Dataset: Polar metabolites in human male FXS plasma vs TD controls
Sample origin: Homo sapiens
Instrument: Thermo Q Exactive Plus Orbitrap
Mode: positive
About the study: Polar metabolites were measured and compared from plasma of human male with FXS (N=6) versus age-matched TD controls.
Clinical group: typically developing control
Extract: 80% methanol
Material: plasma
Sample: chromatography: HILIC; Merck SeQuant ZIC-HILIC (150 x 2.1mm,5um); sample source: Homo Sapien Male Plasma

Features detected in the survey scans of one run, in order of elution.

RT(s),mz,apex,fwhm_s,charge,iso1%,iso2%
576,118.090,9.0e4,22,-,-,-
576,326.228,8.1e4,46,-,-,-
576,250.176,7.9e4,48,-,-,-
576,168.113,7.8e4,62,-,-,-
576,167.118,7.1e4,48,-,-,-
576,522.202,6.8e4,19,-,-,-
576,163.086,6.4e4,17,-,-,-
576,198.079,6.3e4,22,-,-,-
576,154.086,5.9e4,27,-,-,-
576,128.090,5.6e4,27,-,-,-
576,148.087,5.4e4,9,-,-,-
576,222.123,4.6e4,13,-,-,-
576,197.092,4.5e4,20,-,-,-
578,203.175,3.7e5,81,1,12,-
578,183.113,1.3e5,55,-,-,-
578,182.129,1.3e5,78,-,-,-
578,192.113,1.1e5,74,-,-,-
578,211.108,8.0e4,69,-,-,-
578,247.106,7.3e4,61,-,-,-
578,298.197,6.2e4,17,-,-,-
578,127.050,4.7e4,13,-,-,-
578,190.097,4.7e4,20,-,-,-
579,152.118,3.1e5,84,-,-,-
579,194.085,2.6e5,76,-,-,-
579,176.118,1.7e5,87,-,-,-
579,294.202,1.4e5,102,-,-,-
579,134.117,6.3e4,25,-,-,-
579,143.118,5.8e4,23,-,-,-
579,212.118,5.1e4,16,-,-,-
579,148.060,4.9e4,13,-,-,-
579,147.092,3.9e4,17,-,-,-
581,144.102,1.0e5,68,-,-,-
581,118.134,9.4e4,53,-,-,-
581,105.106,9.3e4,23,-,-,-
581,241.154,8.9e4,75,-,-,-
581,182.165,8.6e4,68,-,-,-
581,172.097,7.0e4,71,-,-,-
581,103.123,6.7e4,20,-,-,-
581,130.123,5.8e4,22,-,-,-
581,127.106,5.2e4,12,-,-,-
581,138.091,5.0e4,26,-,-,-
582,209.149,2.2e5,95,-,-,-
582,106.100,1.2e5,101,-,-,-
582,120.081,6.3e4,23,-,-,-
582,169.133,5.0e4,12,-,-,-
582,238.176,4.8e4,22,-,-,-
583,167.154,1.0e5,69,-,-,-
583,869.999,8.5e4,14,-,-,-
583,310.114,6.9e4,14,-,-,-
583,114.128,6.3e4,27,-,-,-
583,163.144,5.5e4,7,-,-,-
585,183.080,1.3e5,102,-,-,-
585,131.082,7.8e4,53,-,-,-
585,180.044,5.3e4,10,-,-,-
586,123.092,7.8e4,72,-,-,-
586,174.160,7.2e4,48,-,-,-
586,173.128,5.2e4,35,-,-,-
586,187.144,5.1e4,10,-,-,-
588,88.079,1.1e5,14,-,-,-
588,758.568,5.8e4,22,-,-,-
588,175.086,5.3e4,29,-,-,-
588,180.138,4.9e4,16,-,-,-
589,915.837,1.3e5,14,-,-,-
589,908.833,1.1e5,12,-,-,-
589,101.108,8.6e4,63,-,-,-
589,161.096,5.8e4,13,-,-,-
589,168.065,5.3e4,23,-,-,-
589,96.958,5.2e4,9,-,-,-
589,91.095,4.5e4,12,-,-,-
591,146.129,1.2e5,104,-,-,-
591,870.046,1.2e5,14,-,-,-
591,132.121,8.5e4,65,-,-,-
591,143.039,7.8e4,76,-,-,-
591,118.123,6.9e4,65,-,-,-
591,144.138,6.4e4,65,-,-,-
591,112.112,6.3e4,49,-,-,-
591,114.078,6.3e4,52,-,-,-
591,126.091,6.1e4,36,-,-,-
591,239.149,5.8e4,53,-,-,-
592,220.925,1.4e5,66,-,-,-
592,118.091,8.9e4,13,-,-,-
592,979.941,7.9e4,13,-,-,-
592,165.113,7.6e4,79,-,-,-
594,137.059,1.1e5,81,-,-,-
594,212.212,9.2e4,68,-,-,-
594,182.092,8.0e4,29,-,-,-
594,213.159,7.4e4,61,-,-,-
594,158.165,6.4e4,45,-,-,-
594,105.074,5.7e4,9,-,-,-
595,339.037,1.9e5,14,-,-,-
595,387.150,9.6e4,9,-,-,-
595,361.019,8.8e4,7,-,-,-
595,186.196,6.9e4,61,-,-,-
596,205.154,1.9e5,16,-,-,-
596,119.086,8.5e4,55,-,-,-
596,182.084,8.0e4,12,-,-,-
596,218.984,7.7e4,19,-,-,-
596,339.264,6.4e4,23,-,-,-
598,89.108,1.5e5,102,-,-,-
598,104.112,1.1e5,16,-,-,-
598,118.091,8.0e4,10,-,-,-
598,122.071,6.9e4,62,-,-,-
599,104.111,4.0e5,9,-,-,-
599,165.102,1.8e5,114,-,-,-
599,105.113,1.1e5,17,-,-,-
599,471.006,1.0e5,19,-,-,-
601,337.171,3.3e5,12,-,-,-
601,295.150,9.8e4,10,-,-,-
604,781.022,1.8e5,10,-,-,-
604,309.165,1.4e5,14,-,-,-
605,316.190,8.3e4,7,-,-,-
607,759.860,1.4e5,9,-,-,-
607,118.082,8.0e4,13,-,-,-
608,758.564,9.3e4,10,-,-,-
609,803.165,3.0e5,9,-,-,-
609,88.073,9.1e4,89,-,-,-
611,203.006,9.8e4,32,-,-,-
612,720.995,2.5e5,17,-,-,-
612,88.079,8.3e4,9,-,-,-
614,427.095,1.6e5,13,-,-,-
614,906.794,1.4e5,25,-,-,-
614,780.519,1.2e5,14,-,-,-
615,759.887,2.4e5,7,-,-,-
617,739.971,1.9e5,23,-,-,-
618,94.065,3.6e5,19,-,-,-
618,739.810,2.9e5,10,-,-,-
618,780.880,2.1e5,23,-,-,-
618,740.124,1.1e5,13,-,-,-
620,137.059,7.6e4,12,-,-,-
621,370.073,1.5e5,9,-,-,-
621,736.652,1.3e5,20,-,-,-
622,781.076,2.1e5,10,-,-,-
622,780.910,1.8e5,16,-,-,-
625,759.804,1.7e5,10,-,-,-
625,124.041,1.4e5,104,-,-,-
625,738.045,1.3e5,9,-,-,-
627,304.161,1.3e5,12,-,-,-
627,276.155,8.9e4,6,-,-,-
628,803.224,2.1e5,7,-,-,-
628,720.966,1.6e5,26,-,-,-
628,230.150,1.0e5,105,-,-,-
628,218.984,8.9e4,17,-,-,-
630,298.197,1.0e5,19,-,-,-
630,90.055,9.5e4,9,-,-,-
630,222.181,7.5e4,13,-,-,-
633,759.774,1.9e5,10,-,-,-
633,739.756,1.4e5,7,-,-,-
633,851.748,1.2e5,14,-,-,-
633,155.118,1.0e5,12,-,-,-
633,119.118,8.6e4,32,-,-,-
635,780.908,3.3e5,10,-,-,-
635,759.856,1.9e5,10,-,-,-
635,720.990,1.4e5,10,-,-,-
637,142.948,8.7e4,7,-,-,-
638,312.212,8.0e4,9,-,-,-
638,119.085,7.6e4,35,-,-,-
640,91.029,1.0e5,169,-,-,-
640,182.129,8.7e4,52,-,-,-
640,118.091,8.2e4,42,-,-,-
641,127.087,4.8e5,20,-,-,-
641,158.129,2.2e5,27,-,-,-
641,91.055,1.1e5,285,-,-,-
644,739.941,1.5e5,12,-,-,-
645,164.920,1.3e5,12,-,-,-
647,315.079,2.2e5,16,-,-,-
647,339.264,7.7e4,16,-,-,-
648,195.105,1.7e5,19,-,-,-
648,155.154,6.6e4,45,-,-,-
650,202.997,1.2e5,17,-,-,-
650,244.023,8.1e4,13,-,-,-
650,269.100,6.2e4,14,-,-,-
650,140.082,6.1e4,69,-,-,-
651,160.060,1.3e5,10,-,-,-
651,262.887,1.1e5,13,-,-,-
651,147.076,9.8e4,19,-,-,-
651,220.915,6.7e4,9,-,-,-
651,230.140,6.7e4,9,-,-,-
653,142.938,2.1e5,19,-,-,-
653,218.974,1.4e5,16,-,-,-
654,284.196,1.7e5,27,-,-,-
654,118.090,7.9e4,38,-,-,-
654,260.001,7.7e4,14,-,-,-
656,657.234,1.4e5,39,-,-,-
656,164.128,6.3e4,22,-,-,-
657,222.116,1.3e5,16,-,-,-
658,154.086,7.6e4,7,-,-,-
658,224.979,6.5e4,6,-,-,-
660,241.154,6.0e4,17,-,-,-
661,256.030,9.0e4,20,-,-,-
661,331.044,6.6e4,48,-,-,-
661,123.092,5.9e4,26,-,-,-
663,127.087,4.7e5,16,-,-,-
663,141.121,5.2e4,27,-,-,-
664,316.189,7.2e4,30,-,-,-
666,236.998,1.2e5,29,-,-,-
666,165.113,6.1e4,12,-,-,-
666,186.196,6.0e4,51,-,-,-
666,137.984,5.7e4,10,-,-,-
667,292.102,7.4e4,26,-,-,-
667,297.056,7.1e4,13,-,-,-
669,274.092,1.6e5,30,-,-,-
669,259.190,5.4e4,26,-,-,-
671,105.106,6.9e4,13,-,-,-
671,120.091,6.0e4,16,-,-,-
671,147.076,5.9e4,14,-,-,-
671,154.086,4.5e4,17,-,-,-
673,119.085,8.5e4,14,-,-,-
674,166.064,5.0e4,23,-,-,-
676,127.087,4.6e5,14,-,-,-
676,239.148,5.2e4,13,-,-,-
677,142.948,7.7e4,252,-,-,-
677,118.091,7.2e4,20,-,-,-
677,73.077,6.9e4,12,-,-,-
677,206.025,4.8e4,17,-,-,-
677,148.108,4.8e4,20,-,-,-
677,173.128,4.6e4,12,-,-,-
679,199.108,7.6e4,33,-,-,-
679,105.045,5.9e4,38,-,-,-
679,118.065,5.3e4,20,-,-,-
682,178.133,6.5e4,25,-,-,-
682,198.123,4.5e4,13,-,-,-
683,163.108,7.2e4,16,-,-,-
683,176.139,6.2e4,48,-,-,-
685,124.041,1.4e5,32,-,-,-
685,88.078,9.9e4,30,-,-,-
685,211.108,5.3e4,10,-,-,-
686,126.103,3.5e5,20,-,-,-
686,144.138,1.2e5,35,-,-,-
686,177.061,7.6e4,12,-,-,-
686,311.945,6.0e4,13,-,-,-
686,196.093,5.0e4,9,-,-,-
686,112.112,4.8e4,17,-,-,-
687,191.139,3.3e5,17,-,-,-
687,177.087,1.4e5,16,-,-,-
687,88.095,7.5e4,42,-,-,-
687,179.154,7.4e4,17,-,-,-
687,94.065,4.7e4,16,-,-,-
689,119.085,7.1e4,14,-,-,-
689,250.176,6.8e4,30,-,-,-
689,111.044,5.2e4,12,-,-,-
690,118.082,7.7e4,172,-,-,-
692,153.066,7.1e4,75,-,-,-
692,166.046,4.6e4,13,-,-,-
693,312.212,1.7e5,129,-,-,-
693,255.155,7.0e4,41,-,-,-
693,107.061,6.4e4,52,-,-,-
693,161.165,5.7e4,22,-,-,-
693,259.190,5.4e4,9,-,-,-
695,119.085,8.7e4,16,-,-,-
695,203.006,7.9e4,80,-,-,-
695,79.042,7.5e4,81,-,-,-
695,241.154,7.1e4,107,-,-,-
695,137.984,6.2e4,20,-,-,-
695,108.045,5.9e4,51,-,-,-
695,231.181,5.6e4,48,-,-,-
696,154.086,5.7e4,12,-,-,-
698,112.095,6.1e4,19,-,-,-
699,316.190,5.3e4,10,-,-,-
699,239.160,5.0e4,27,-,-,-
699,159.076,4.2e4,16,-,-,-
700,759.724,8.2e4,12,-,-,-
700,292.186,4.9e4,20,-,-,-
702,230.140,6.2e4,77,-,-,-
703,111.044,5.9e4,17,-,-,-
703,155.154,5.8e4,23,-,-,-
703,131.082,5.7e4,13,-,-,-
705,165.113,5.9e4,13,-,-,-
706,357.249,1.8e5,22,-,-,-
706,189.134,1.4e5,22,-,-,-
706,129.139,7.4e4,120,-,-,-
708,166.046,5.2e4,9,-,-,-
708,126.091,5.1e4,25,-,-,-
708,127.039,4.3e4,17,-,-,-
709,126.103,3.1e5,13,-,-,-
711,222.112,8.2e4,111,-,-,-
711,143.118,8.1e4,23,-,-,-
711,119.060,4.9e4,13,-,-,-
711,123.092,4.3e4,9,-,-,-
712,144.102,1.5e5,27,-,-,-
712,205.118,9.0e4,17,-,-,-
712,198.123,5.4e4,26,-,-,-
713,122.006,5.7e4,33,-,-,-
715,739.889,1.7e5,12,-,-,-
715,966.553,1.0e5,16,-,-,-
715,114.078,5.5e4,23,-,-,-
716,118.091,7.8e4,20,-,-,-
716,140.070,5.4e4,12,-,-,-
716,141.121,5.0e4,12,-,-,-
718,142.086,1.6e5,25,-,-,-
718,826.905,8.1e4,13,-,-,-
718,89.073,6.3e4,46,-,-,-
718,178.134,5.6e4,25,-,-,-
718,129.055,5.2e4,35,-,-,-
719,119.085,8.3e4,22,-,-,-
719,179.154,7.5e4,16,-,-,-
719,388.341,4.3e4,6,-,-,-
721,124.041,1.4e5,46,-,-,-
721,140.070,6.4e4,45,-,-,-
721,417.376,4.6e4,17,-,-,-
722,311.944,7.2e4,49,-,-,-
722,375.937,5.9e4,69,-,-,-
722,278.903,4.8e4,16,-,-,-
722,657.234,4.5e4,16,-,-,-
725,156.149,7.1e4,77,-,-,-
725,206.024,5.7e4,10,-,-,-
725,120.091,4.0e4,6,-,-,-
726,218.984,6.5e4,78,-,-,-
728,88.079,8.9e4,52,-,-,-
728,105.106,8.6e4,62,-,-,-
728,452.880,8.3e4,74,-,-,-
728,118.090,7.4e4,23,-,-,-
728,161.165,5.9e4,30,-,-,-
728,182.165,5.7e4,87,-,-,-
728,107.061,5.5e4,26,-,-,-
728,112.095,4.3e4,9,-,-,-
729,141.121,5.0e4,10,-,-,-
729,156.138,4.6e4,14,-,-,-
731,176.118,5.3e4,9,-,-,-
731,105.045,4.3e4,10,-,-,-
732,280.983,7.5e4,88,-,-,-
732,136.087,5.4e4,19,-,-,-
732,131.081,4.8e4,30,-,-,-
734,137.984,6.8e4,20,-,-,-
735,966.719,1.0e5,20,-,-,-
735,119.085,9.0e4,19,-,-,-
735,966.494,5.4e4,25,-,-,-
735,114.128,5.3e4,13,-,-,-
735,161.096,5.2e4,36,-,-,-
737,979.942,6.8e4,12,-,-,-
737,116.126,5.3e4,12,-,-,-
737,199.107,4.9e4,39,-,-,-
738,259.190,5.6e4,25,-,-,-
738,138.066,5.6e4,16,-,-,-
739,75.056,4.4e4,12,-,-,-
741,979.720,5.3e4,25,-,-,-
741,142.122,5.1e4,41,-,-,-
742,915.681,8.3e4,14,-,-,-
742,166.064,6.1e4,29,-,-,-
742,143.118,4.4e4,7,-,-,-
744,160.076,1.3e5,43,-,-,-
744,183.113,6.1e4,41,-,-,-
745,255.155,7.1e4,52,-,-,-
745,225.144,5.7e4,29,-,-,-
747,979.830,8.8e4,23,-,-,-
747,118.090,6.3e4,19,-,-,-
747,316.189,5.8e4,14,-,-,-
748,363.046,1.3e5,25,-,-,-
748,119.085,7.5e4,22,-,-,-
748,247.106,7.2e4,87,-,-,-
748,906.734,5.9e4,16,-,-,-
750,89.098,9.8e4,16,-,-,-
750,315.187,6.3e4,9,-,-,-
750,173.128,6.2e4,46,-,-,-
750,239.160,5.8e4,7,-,-,-
750,82.066,5.3e4,36,-,-,-
750,388.341,4.9e4,12,-,-,-
750,141.121,4.3e4,16,-,-,-
751,191.102,4.5e5,19,-,-,-
751,191.076,3.1e5,22,-,-,-
751,153.133,2.4e5,17,-,-,-
751,136.106,1.7e5,19,-,-,-
751,169.094,1.6e5,17,-,-,-
751,226.086,1.2e5,23,-,-,-
751,210.108,9.9e4,23,-,-,-
753,250.176,1.0e5,69,-,-,-
753,148.110,7.1e4,13,-,-,-
753,94.065,6.1e4,39,-,-,-
753,188.139,4.9e4,32,-,-,-
754,959.382,1.6e5,13,-,-,-
754,358.200,6.4e4,12,-,-,-
754,131.081,4.5e4,14,-,-,-
755,246.181,6.5e4,16,-,-,-
755,231.181,6.4e4,22,-,-,-
755,209.074,6.1e4,17,-,-,-
755,222.116,5.6e4,19,-,-,-
757,780.880,1.3e5,9,-,-,-
757,179.154,8.4e4,53,-,-,-
757,118.090,7.1e4,30,-,-,-
757,230.140,5.5e4,16,-,-,-
757,195.134,5.3e4,14,-,-,-
757,72.045,5.0e4,43,-,-,-
758,298.197,1.4e5,101,-,-,-
758,119.086,9.2e4,27,-,-,-
758,160.181,6.6e4,126,-,-,-
758,358.218,5.5e4,17,-,-,-
760,966.608,1.4e5,29,-,-,-
760,159.076,5.5e4,25,-,-,-
761,134.081,7.0e4,27,-,-,-
761,112.112,6.7e4,77,-,-,-
761,156.149,6.0e4,30,-,-,-
761,365.105,5.3e4,13,-,-,-
763,140.070,7.2e4,54,-,-,-
763,966.718,5.5e4,9,-,-,-
764,124.041,1.4e5,26,-,-,-
764,966.550,1.1e5,25,-,-,-
764,966.441,8.5e4,10,-,-,-
764,124.052,5.1e4,43,-,-,-
766,803.220,9.6e4,12,-,-,-
766,112.095,5.9e4,17,-,-,-
767,979.834,9.5e4,7,-,-,-
